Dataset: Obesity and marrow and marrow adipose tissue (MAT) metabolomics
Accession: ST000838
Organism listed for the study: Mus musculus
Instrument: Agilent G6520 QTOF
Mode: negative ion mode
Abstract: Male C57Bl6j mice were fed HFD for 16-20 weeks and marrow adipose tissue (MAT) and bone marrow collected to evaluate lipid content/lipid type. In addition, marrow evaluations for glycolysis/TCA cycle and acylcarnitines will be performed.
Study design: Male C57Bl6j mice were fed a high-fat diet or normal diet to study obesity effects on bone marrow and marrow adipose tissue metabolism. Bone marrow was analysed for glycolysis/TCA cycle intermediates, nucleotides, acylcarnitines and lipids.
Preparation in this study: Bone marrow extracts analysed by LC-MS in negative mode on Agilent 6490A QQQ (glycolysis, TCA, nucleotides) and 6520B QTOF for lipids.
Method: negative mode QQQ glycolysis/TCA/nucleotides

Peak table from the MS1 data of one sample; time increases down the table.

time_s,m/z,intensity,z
704,293.892,9.1e2,-
704,504.276,7.8e2,-
704,404.999,7.6e2,-
705,290.072,1.1e3,-
705,272.889,1.1e3,-
705,281.252,1.0e3,-
705,270.940,7.4e2,-
706,263.056,1.1e3,-
706,193.057,8.9e2,-
707,391.128,1.1e3,-
707,275.056,8.9e2,-
708,211.934,1.4e3,-
708,233.063,8.1e2,-
709,488.281,1.4e3,-
710,209.067,1.1e3,-
710,255.824,8.5e2,-
711,128.036,1.1e3,-
711,415.183,1.1e3,-
711,180.993,9.8e2,-
712,346.098,1.1e3,-
712,338.898,7.6e2,-
713,545.296,8.1e2,-
713,294.892,7.4e2,-
714,500.255,9.2e2,-
714,543.298,8.1e2,-
715,403.001,1.4e3,-
716,250.042,1.1e3,-
716,333.108,8.2e2,-
716,514.291,7.6e2,-
717,372.140,1.3e3,-
717,280.987,8.1e2,-
717,255.829,7.9e2,-
718,211.934,1.6e3,-
718,208.075,1.0e3,-
718,177.038,8.6e2,-
718,155.949,8.2e2,-
719,119.020,1.1e3,-
719,330.981,1.0e3,-
719,196.997,9.9e2,-
719,335.905,9.7e2,-
